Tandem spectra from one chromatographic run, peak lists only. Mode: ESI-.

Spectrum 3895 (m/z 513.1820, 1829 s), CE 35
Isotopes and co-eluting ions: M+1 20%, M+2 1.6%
351.156 = 1.00
291.222 = 0.20
189.037 = 0.14
375.237 = 0.06
261.164 = 0.04
231.169 = 0.03

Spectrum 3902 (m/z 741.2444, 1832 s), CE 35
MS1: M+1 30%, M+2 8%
697.347 = 1.00
696.336 = 0.72
411.276 = 0.61
565.217 = 0.43
329.251 = 0.28
722.582 = 0.25
723.487 = 0.25
579.137 = 0.21
410.242 = 0.13
719.406 = 0.13
718.469 = 0.12
679.328 = 0.11
566.443 = 0.11
609.475 = 0.10
592.547 = 0.09
705.236 = 0.08
608.596 = 0.07
355.288 = 0.05
659.236 = 0.05
433.297 = 0.04
721.505 = 0.04
512.099 = 0.04

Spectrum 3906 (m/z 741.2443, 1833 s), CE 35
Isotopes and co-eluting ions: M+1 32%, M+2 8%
411.300 = 1.00
696.511 = 0.67
697.352 = 0.59
723.123 = 0.35
329.148 = 0.31
608.420 = 0.21
414.751 = 0.16
594.257 = 0.14
656.564 = 0.12
579.186 = 0.11
505.323 = 0.10
323.191 = 0.10
639.503 = 0.08
279.209 = 0.05
262.811 = 0.05
679.568 = 0.05
573.138 = 0.05
459.227 = 0.05
252.317 = 0.04
609.242 = 0.04
619.995 = 0.04
299.351 = 0.04

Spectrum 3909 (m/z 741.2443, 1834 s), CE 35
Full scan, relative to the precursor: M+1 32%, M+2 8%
411.060 = 1.00
698.223 = 0.93
724.429 = 0.73
412.295 = 0.37
613.664 = 0.32
566.356 = 0.32
595.393 = 0.29
636.647 = 0.24
620.567 = 0.23
699.705 = 0.23
723.302 = 0.22
641.444 = 0.22
658.324 = 0.19
609.358 = 0.19
329.234 = 0.18
521.745 = 0.16
678.065 = 0.15
324.081 = 0.15
695.619 = 0.13
711.753 = 0.12
592.123 = 0.12
507.500 = 0.10

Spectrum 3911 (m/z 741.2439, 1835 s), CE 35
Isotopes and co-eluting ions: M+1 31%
411.223 = 1.00
697.275 = 0.75
329.081 = 0.63
696.372 = 0.55
723.318 = 0.30
427.283 = 0.19
679.497 = 0.14
722.427 = 0.11
659.053 = 0.10
655.523 = 0.09
566.057 = 0.08
565.169 = 0.08
592.541 = 0.07
653.027 = 0.07
571.986 = 0.06
573.204 = 0.05
705.621 = 0.05
365.234 = 0.05
563.373 = 0.05
590.313 = 0.04
465.357 = 0.03
651.060 = 0.03

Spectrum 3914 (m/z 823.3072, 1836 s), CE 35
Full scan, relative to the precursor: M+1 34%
411.266 = 1.00
793.441 = 0.09
757.425 = 0.04
804.841 = 0.03
617.657 = 0.02
703.316 = 0.02

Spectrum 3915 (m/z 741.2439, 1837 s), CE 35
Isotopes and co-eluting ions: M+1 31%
411.275 = 1.00
412.306 = 1.00
698.138 = 0.81
329.261 = 0.80
647.873 = 0.53
724.640 = 0.37
613.414 = 0.31
594.533 = 0.28
723.408 = 0.24
623.289 = 0.23
342.330 = 0.21
671.978 = 0.19
696.008 = 0.17
635.421 = 0.16
564.211 = 0.15
651.959 = 0.13
279.264 = 0.13
428.027 = 0.12
366.103 = 0.12
610.363 = 0.11
545.575 = 0.11
395.244 = 0.10

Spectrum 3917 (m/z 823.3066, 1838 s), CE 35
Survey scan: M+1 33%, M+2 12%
411.282 = 1.00
793.586 = 0.19
733.523 = 0.02

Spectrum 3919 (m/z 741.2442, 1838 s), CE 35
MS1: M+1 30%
411.445 = 1.00
698.579 = 0.94
427.766 = 0.89
723.683 = 0.42
412.226 = 0.37
330.219 = 0.32
329.358 = 0.29
695.982 = 0.26
724.784 = 0.26
699.374 = 0.21
697.609 = 0.16
636.496 = 0.16
342.239 = 0.16
444.273 = 0.16
622.392 = 0.12
548.290 = 0.11
576.537 = 0.10
619.322 = 0.09
474.288 = 0.08
638.369 = 0.08
522.193 = 0.08
279.223 = 0.05

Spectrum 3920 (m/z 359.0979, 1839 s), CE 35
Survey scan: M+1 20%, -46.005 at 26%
313.135 = 1.00
341.250 = 0.03
197.107 = 0.02

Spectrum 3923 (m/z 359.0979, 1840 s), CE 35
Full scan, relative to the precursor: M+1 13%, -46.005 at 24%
313.157 = 1.00

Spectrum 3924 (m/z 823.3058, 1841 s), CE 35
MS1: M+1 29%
411.286 = 1.00
793.438 = 0.18
805.198 = 0.03
792.518 = 0.03
660.461 = 0.02
736.059 = 0.02
699.026 = 0.02
539.641 = 0.02
315.386 = 0.02
639.601 = 0.02

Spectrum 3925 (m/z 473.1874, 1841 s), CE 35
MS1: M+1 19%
427.316 = 1.00

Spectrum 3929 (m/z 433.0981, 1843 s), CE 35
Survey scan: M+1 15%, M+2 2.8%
301.091 = 1.00
415.138 = 0.62
168.014 = 0.25
257.084 = 0.19
239.097 = 0.12
283.162 = 0.10
389.193 = 0.07
150.015 = 0.06
169.049 = 0.06
167.034 = 0.06
223.088 = 0.04
179.072 = 0.03
125.021 = 0.03

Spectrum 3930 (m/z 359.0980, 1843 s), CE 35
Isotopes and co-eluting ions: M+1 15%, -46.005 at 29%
313.053 = 1.00

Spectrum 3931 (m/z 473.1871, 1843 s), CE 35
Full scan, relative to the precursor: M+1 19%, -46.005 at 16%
427.300 = 1.00

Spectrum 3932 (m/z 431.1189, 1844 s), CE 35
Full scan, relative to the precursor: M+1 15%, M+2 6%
337.202 = 1.00
277.060 = 0.62
319.024 = 0.39
217.142 = 0.28
413.269 = 0.26
136.871 = 0.21
156.956 = 0.17
174.990 = 0.11
259.051 = 0.11
293.147 = 0.11
198.949 = 0.10
160.985 = 0.09
142.913 = 0.08
412.153 = 0.08
274.982 = 0.07
201.204 = 0.07
301.217 = 0.06
283.168 = 0.06
179.182 = 0.06
343.255 = 0.05
387.297 = 0.05
219.130 = 0.05

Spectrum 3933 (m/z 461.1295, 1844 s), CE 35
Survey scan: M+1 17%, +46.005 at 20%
355.083 = 1.00
337.161 = 0.66
192.976 = 0.17
167.007 = 0.17
403.167 = 0.04
329.201 = 0.04
443.242 = 0.03
152.037 = 0.02

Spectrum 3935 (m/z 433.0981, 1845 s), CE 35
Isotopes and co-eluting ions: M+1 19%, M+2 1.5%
301.101 = 1.00
415.162 = 0.67
168.045 = 0.30
257.088 = 0.20
239.075 = 0.11
283.201 = 0.10
169.082 = 0.07
389.197 = 0.07
166.985 = 0.07
150.040 = 0.06
223.086 = 0.05
179.078 = 0.05
371.347 = 0.04
124.998 = 0.04
299.091 = 0.02

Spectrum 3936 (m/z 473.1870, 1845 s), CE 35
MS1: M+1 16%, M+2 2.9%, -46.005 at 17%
427.232 = 1.00

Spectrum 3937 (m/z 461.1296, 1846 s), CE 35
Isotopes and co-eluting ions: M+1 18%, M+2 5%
355.090 = 1.00
337.128 = 0.65
193.092 = 0.16
167.071 = 0.06

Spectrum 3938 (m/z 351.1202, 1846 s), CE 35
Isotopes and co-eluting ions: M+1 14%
277.129 = 1.00
137.959 = 0.96
291.139 = 0.95
189.071 = 0.66
289.161 = 0.50
333.110 = 0.35
261.035 = 0.29
259.131 = 0.29
321.136 = 0.29
307.038 = 0.16
231.213 = 0.14
315.008 = 0.07
122.937 = 0.06
303.211 = 0.05
153.959 = 0.04
181.990 = 0.04
224.091 = 0.04
168.051 = 0.03
227.034 = 0.03
305.157 = 0.03
270.988 = 0.03
287.172 = 0.03

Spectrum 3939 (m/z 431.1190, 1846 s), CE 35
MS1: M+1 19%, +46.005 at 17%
337.202 = 1.00
277.133 = 0.55
217.009 = 0.28
413.171 = 0.27
301.124 = 0.21
136.993 = 0.20
385.252 = 0.18
369.308 = 0.13
175.049 = 0.11
411.191 = 0.11
269.172 = 0.11
201.120 = 0.11
156.948 = 0.10
268.147 = 0.09
319.074 = 0.08
302.258 = 0.07
142.931 = 0.07
275.282 = 0.07
258.934 = 0.07
386.725 = 0.07
395.299 = 0.07
308.314 = 0.07

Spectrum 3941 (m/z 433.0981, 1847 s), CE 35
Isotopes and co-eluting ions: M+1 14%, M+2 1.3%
301.167 = 1.00
415.154 = 0.63
167.947 = 0.25
257.167 = 0.24
283.167 = 0.11
239.061 = 0.10
389.087 = 0.09
150.009 = 0.08
169.036 = 0.08
166.970 = 0.06
343.206 = 0.06
223.119 = 0.05
179.037 = 0.04
124.969 = 0.04
151.073 = 0.03
299.249 = 0.02
285.124 = 0.02
371.296 = 0.02

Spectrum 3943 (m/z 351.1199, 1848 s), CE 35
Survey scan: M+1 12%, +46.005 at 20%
277.108 = 1.00
291.186 = 0.99
137.935 = 0.92
189.123 = 0.68
289.106 = 0.54
333.215 = 0.31
259.143 = 0.31
261.084 = 0.28
321.280 = 0.23
307.136 = 0.17
231.098 = 0.12
303.136 = 0.10
315.183 = 0.07
168.067 = 0.06
271.024 = 0.05
171.032 = 0.04
182.103 = 0.03
227.254 = 0.02
196.114 = 0.02
305.225 = 0.02
279.161 = 0.02
293.282 = 0.02

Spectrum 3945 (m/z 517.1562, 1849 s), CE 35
178.998 = 1.00
337.220 = 0.39
319.040 = 0.13
435.294 = 0.13
163.975 = 0.12
471.241 = 0.11
277.021 = 0.10
499.042 = 0.09
473.181 = 0.09
217.224 = 0.09
341.179 = 0.08
471.995 = 0.05
300.981 = 0.05
145.985 = 0.04
283.150 = 0.04
485.289 = 0.04
437.251 = 0.04
254.064 = 0.04
201.105 = 0.04
160.920 = 0.04
354.292 = 0.03
177.005 = 0.03

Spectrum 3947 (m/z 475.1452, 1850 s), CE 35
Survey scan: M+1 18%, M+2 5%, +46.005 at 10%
429.198 = 1.00
457.309 = 0.66
428.347 = 0.47
299.289 = 0.16
430.664 = 0.16
415.315 = 0.15
174.945 = 0.12
456.227 = 0.12
385.173 = 0.11
157.067 = 0.11
439.323 = 0.09
413.372 = 0.09
412.418 = 0.08
173.005 = 0.08
411.343 = 0.07
383.195 = 0.06
295.034 = 0.06
339.273 = 0.05
214.926 = 0.05
431.319 = 0.04
341.257 = 0.04
369.110 = 0.04

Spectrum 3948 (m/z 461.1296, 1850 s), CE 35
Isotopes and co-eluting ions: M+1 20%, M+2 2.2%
355.109 = 1.00
337.148 = 0.53
356.197 = 0.28
338.147 = 0.18
193.048 = 0.14
194.016 = 0.02

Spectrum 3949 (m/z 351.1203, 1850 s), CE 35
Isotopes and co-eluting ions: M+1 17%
291.167 = 1.00
137.949 = 0.95
277.145 = 0.90
189.049 = 0.74
289.121 = 0.57
333.064 = 0.40
261.097 = 0.31
321.095 = 0.28
259.185 = 0.26
307.006 = 0.11
303.269 = 0.07
231.091 = 0.07
293.210 = 0.05
224.138 = 0.05
315.158 = 0.05
168.072 = 0.05
290.084 = 0.03
304.902 = 0.03
154.164 = 0.03
227.122 = 0.03
126.019 = 0.03
170.991 = 0.03

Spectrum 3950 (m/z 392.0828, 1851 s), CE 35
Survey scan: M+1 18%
216.139 = 1.00
306.304 = 0.95
348.173 = 0.93
360.716 = 0.79
255.266 = 0.64
305.083 = 0.53
164.208 = 0.43
357.334 = 0.42
308.184 = 0.41
212.047 = 0.36
260.161 = 0.32
345.219 = 0.26
332.126 = 0.24
349.179 = 0.21
258.010 = 0.20
346.047 = 0.19
272.263 = 0.13
190.042 = 0.13
178.835 = 0.11
294.173 = 0.10
374.268 = 0.09

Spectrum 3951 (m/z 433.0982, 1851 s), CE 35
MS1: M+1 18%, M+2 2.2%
301.131 = 1.00
415.158 = 0.54
167.949 = 0.30
257.098 = 0.20
302.102 = 0.17
416.153 = 0.16
239.106 = 0.11
169.002 = 0.11
283.123 = 0.10
389.299 = 0.07
149.981 = 0.07
167.006 = 0.06
178.992 = 0.05
151.033 = 0.04
125.046 = 0.04
258.127 = 0.03
343.170 = 0.03
223.159 = 0.03
371.237 = 0.02

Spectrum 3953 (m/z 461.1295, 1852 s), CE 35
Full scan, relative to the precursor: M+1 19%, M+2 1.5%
355.126 = 1.00
337.134 = 0.56
356.124 = 0.23
338.129 = 0.15
192.998 = 0.14

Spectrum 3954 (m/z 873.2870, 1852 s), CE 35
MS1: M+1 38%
707.689 = 1.00
799.685 = 0.82
833.864 = 0.69
709.304 = 0.59
709.941 = 0.43
543.197 = 0.42
829.389 = 0.32
736.290 = 0.30
838.008 = 0.28
559.036 = 0.25
411.257 = 0.24
417.487 = 0.22
692.215 = 0.20
793.422 = 0.17
520.055 = 0.17
854.894 = 0.16
741.995 = 0.15
469.257 = 0.08
828.248 = 0.07
409.282 = 0.07

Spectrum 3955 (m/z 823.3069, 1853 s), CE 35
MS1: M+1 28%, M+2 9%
793.449 = 1.00
411.248 = 0.52
412.164 = 0.44
794.421 = 0.40
805.774 = 0.29
647.614 = 0.22
554.228 = 0.13
644.470 = 0.11
574.228 = 0.11
305.309 = 0.10
693.193 = 0.08
524.045 = 0.08
494.352 = 0.07
750.446 = 0.06
697.151 = 0.05
412.767 = 0.05
578.227 = 0.05
600.305 = 0.05
740.321 = 0.04
325.053 = 0.04
780.259 = 0.04
802.151 = 0.03

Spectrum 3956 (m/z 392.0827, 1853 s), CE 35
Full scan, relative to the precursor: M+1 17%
348.199 = 1.00
276.978 = 0.94
308.190 = 0.45
345.843 = 0.32
260.037 = 0.31
288.049 = 0.25
305.146 = 0.22
331.064 = 0.22
229.890 = 0.20
272.259 = 0.20
163.958 = 0.15
261.127 = 0.15
178.844 = 0.14
356.364 = 0.12
242.983 = 0.10
148.020 = 0.10
193.003 = 0.10
160.899 = 0.09
360.033 = 0.08
292.844 = 0.07
373.935 = 0.07
265.220 = 0.07

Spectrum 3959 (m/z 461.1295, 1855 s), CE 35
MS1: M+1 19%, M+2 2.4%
355.150 = 1.00
337.166 = 0.53
193.031 = 0.12
356.110 = 0.12
338.134 = 0.09

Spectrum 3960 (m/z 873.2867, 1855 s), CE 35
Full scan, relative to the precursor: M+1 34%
828.372 = 1.00
855.490 = 0.42
801.347 = 0.32
417.395 = 0.27
411.232 = 0.18
412.214 = 0.17
661.241 = 0.16
829.381 = 0.14
543.260 = 0.13
549.449 = 0.12
797.482 = 0.10
556.335 = 0.09
589.242 = 0.08
712.429 = 0.08
508.791 = 0.07
740.928 = 0.07
464.412 = 0.06
374.884 = 0.06
449.042 = 0.05
697.590 = 0.05
856.253 = 0.04
698.582 = 0.04

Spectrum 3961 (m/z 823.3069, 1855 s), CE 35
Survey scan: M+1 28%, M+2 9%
411.339 = 1.00
412.342 = 0.67
793.351 = 0.46
794.276 = 0.10
673.586 = 0.07
693.356 = 0.07
806.250 = 0.07
448.852 = 0.06
729.349 = 0.05
692.387 = 0.05
466.312 = 0.05
778.428 = 0.04
457.962 = 0.03
780.113 = 0.03
647.177 = 0.02
742.623 = 0.02

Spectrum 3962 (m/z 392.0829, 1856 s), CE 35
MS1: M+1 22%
348.144 = 1.00
375.290 = 0.64
346.123 = 0.48
345.247 = 0.42
374.307 = 0.41
277.165 = 0.36
320.002 = 0.28
265.149 = 0.25
356.266 = 0.21
259.033 = 0.19
268.772 = 0.17
180.001 = 0.17
288.112 = 0.16
160.993 = 0.13
315.991 = 0.11
347.355 = 0.10
250.965 = 0.10
305.137 = 0.10
272.255 = 0.09
286.242 = 0.07
221.117 = 0.07
260.038 = 0.06

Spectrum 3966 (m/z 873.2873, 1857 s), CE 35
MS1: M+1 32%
738.879 = 1.00
854.763 = 0.79
411.349 = 0.59
829.455 = 0.52
853.241 = 0.46
780.963 = 0.44
800.942 = 0.42
793.396 = 0.33
637.950 = 0.33
449.236 = 0.31
543.365 = 0.29
697.623 = 0.21
518.070 = 0.19
637.031 = 0.15
813.708 = 0.15
587.089 = 0.13
553.395 = 0.13
451.401 = 0.12
445.147 = 0.07

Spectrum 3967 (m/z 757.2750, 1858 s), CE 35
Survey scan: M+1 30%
427.357 = 1.00
329.095 = 0.74
295.228 = 0.06
293.229 = 0.03
642.390 = 0.03
739.336 = 0.02

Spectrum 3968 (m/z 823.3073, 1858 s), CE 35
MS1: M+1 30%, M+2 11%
411.251 = 1.00
412.348 = 0.72
691.445 = 0.18
704.044 = 0.18
737.047 = 0.17
793.824 = 0.15
459.262 = 0.13
601.020 = 0.12
588.017 = 0.11
738.305 = 0.10
473.266 = 0.10
532.163 = 0.10
727.261 = 0.10
543.955 = 0.08
545.116 = 0.08
613.223 = 0.08
794.612 = 0.06
778.463 = 0.06
780.480 = 0.06
805.586 = 0.05
536.518 = 0.05
713.808 = 0.04

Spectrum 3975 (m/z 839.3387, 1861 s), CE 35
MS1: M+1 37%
808.276 = 1.00
809.465 = 0.83
821.531 = 0.52
707.462 = 0.30
672.500 = 0.22
557.541 = 0.20
678.767 = 0.17
427.348 = 0.14
776.477 = 0.14
693.312 = 0.13
724.638 = 0.11
641.946 = 0.10
501.087 = 0.08
819.605 = 0.08
393.077 = 0.07
765.318 = 0.07
705.659 = 0.07
405.199 = 0.05
795.507 = 0.05
757.253 = 0.04
778.053 = 0.03
790.660 = 0.02

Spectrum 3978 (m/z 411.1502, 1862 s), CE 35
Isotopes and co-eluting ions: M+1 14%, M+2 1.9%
393.124 = 1.00
235.065 = 0.71
351.192 = 0.68
175.008 = 0.58
349.228 = 0.30
161.022 = 0.25
156.954 = 0.22
293.235 = 0.16
365.016 = 0.14
274.974 = 0.12
331.179 = 0.07
305.098 = 0.06
130.845 = 0.05
375.020 = 0.04
128.939 = 0.04
337.179 = 0.04
313.391 = 0.03
308.024 = 0.03
329.079 = 0.02
230.021 = 0.02

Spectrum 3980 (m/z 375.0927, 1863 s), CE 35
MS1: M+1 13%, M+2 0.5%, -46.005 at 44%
330.048 = 1.00
358.188 = 0.13
247.140 = 0.09
332.227 = 0.03
283.792 = 0.03
196.206 = 0.03
195.175 = 0.02
354.145 = 0.02
346.150 = 0.02
289.193 = 0.02
173.109 = 0.02

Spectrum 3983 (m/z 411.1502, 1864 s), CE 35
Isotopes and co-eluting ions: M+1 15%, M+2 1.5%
235.175 = 1.00
393.296 = 0.88
351.250 = 0.67
175.002 = 0.41
365.280 = 0.31
156.997 = 0.27
349.203 = 0.26
160.930 = 0.21
367.273 = 0.10
330.989 = 0.09
293.325 = 0.05
129.136 = 0.04
323.310 = 0.04
201.076 = 0.03
275.260 = 0.03
374.885 = 0.02
159.031 = 0.02

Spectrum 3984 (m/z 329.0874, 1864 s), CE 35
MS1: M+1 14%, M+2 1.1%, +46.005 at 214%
166.979 = 1.00
151.957 = 0.03

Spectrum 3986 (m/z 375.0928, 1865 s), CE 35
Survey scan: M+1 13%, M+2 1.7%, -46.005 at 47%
330.184 = 1.00
358.077 = 0.11
332.185 = 0.07
242.202 = 0.04
223.029 = 0.03
152.196 = 0.02
289.309 = 0.02

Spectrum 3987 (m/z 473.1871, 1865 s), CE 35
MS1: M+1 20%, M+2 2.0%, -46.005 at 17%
428.222 = 1.00
427.231 = 0.46
429.841 = 0.20
384.187 = 0.11
455.995 = 0.06
411.231 = 0.06
305.895 = 0.05
430.683 = 0.03
171.892 = 0.02
365.737 = 0.02

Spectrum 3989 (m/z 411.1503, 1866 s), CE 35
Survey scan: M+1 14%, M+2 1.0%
393.250 = 1.00
235.136 = 0.85
351.248 = 0.76
365.235 = 0.51
174.991 = 0.44
349.191 = 0.28
161.009 = 0.13
157.070 = 0.11
375.288 = 0.09
331.120 = 0.09
279.208 = 0.09
243.143 = 0.07
328.856 = 0.07
293.077 = 0.07
275.148 = 0.05
245.039 = 0.04
287.192 = 0.04
369.078 = 0.03
392.367 = 0.03
173.082 = 0.03
367.181 = 0.03
337.231 = 0.02

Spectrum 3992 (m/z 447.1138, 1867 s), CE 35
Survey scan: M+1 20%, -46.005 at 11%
315.109 = 1.00
152.006 = 0.47
271.195 = 0.44
163.084 = 0.41
179.024 = 0.35
207.073 = 0.31
403.179 = 0.27
177.026 = 0.21
429.295 = 0.21
151.036 = 0.20
152.920 = 0.18
297.114 = 0.18
308.279 = 0.17
161.020 = 0.15
219.117 = 0.12
236.904 = 0.10
225.105 = 0.06
192.928 = 0.06
205.226 = 0.06
135.145 = 0.05
401.169 = 0.05
194.931 = 0.05

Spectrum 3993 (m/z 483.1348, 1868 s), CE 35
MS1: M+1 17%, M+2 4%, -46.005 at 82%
439.220 = 1.00
465.324 = 0.03
321.189 = 0.02

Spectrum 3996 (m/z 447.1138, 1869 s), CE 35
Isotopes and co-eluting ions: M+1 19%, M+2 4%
315.146 = 1.00
271.156 = 0.59
152.034 = 0.44
163.059 = 0.42
177.039 = 0.28
207.091 = 0.23
403.192 = 0.21
179.031 = 0.21
160.997 = 0.20
297.220 = 0.15
429.294 = 0.14
151.021 = 0.13
219.057 = 0.12
308.199 = 0.11
153.042 = 0.11
193.066 = 0.06
253.160 = 0.05
237.063 = 0.04
225.127 = 0.04
135.063 = 0.04
194.886 = 0.03
175.155 = 0.03

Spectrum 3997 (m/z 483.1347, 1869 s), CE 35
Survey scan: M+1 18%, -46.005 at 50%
439.206 = 1.00
465.307 = 0.04

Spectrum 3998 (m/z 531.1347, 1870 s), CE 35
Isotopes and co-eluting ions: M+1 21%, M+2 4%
193.016 = 1.00
178.103 = 0.09
513.158 = 0.02
485.059 = 0.02

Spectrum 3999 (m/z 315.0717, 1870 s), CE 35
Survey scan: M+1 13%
152.911 = 1.00
108.986 = 0.06

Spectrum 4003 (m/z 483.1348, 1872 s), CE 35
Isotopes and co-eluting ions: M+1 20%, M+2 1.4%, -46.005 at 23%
439.243 = 1.00
465.134 = 0.03

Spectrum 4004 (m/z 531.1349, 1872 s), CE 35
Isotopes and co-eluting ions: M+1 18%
193.085 = 1.00
178.078 = 0.04
485.048 = 0.04
513.367 = 0.03
341.033 = 0.03
512.616 = 0.02
447.339 = 0.02

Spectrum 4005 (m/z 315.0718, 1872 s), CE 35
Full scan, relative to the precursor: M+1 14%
152.956 = 1.00
109.022 = 0.08
152.069 = 0.03

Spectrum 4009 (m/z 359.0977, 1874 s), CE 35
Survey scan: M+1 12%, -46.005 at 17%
313.025 = 1.00
341.335 = 0.12
197.103 = 0.05
314.275 = 0.03
152.987 = 0.03
137.954 = 0.03
239.116 = 0.03
243.269 = 0.02
134.907 = 0.02

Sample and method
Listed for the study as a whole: Petroselinum crispum, blank sample
MS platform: LTQ-FT (Thermo Fisher Scientific)
Sample: tissue: root; organism: Petroselinum crispum; cultivar: Paramount; treatment: cultivation shelf grown, 34S labeled
Title: LC-MS analysis of parsley
Accession: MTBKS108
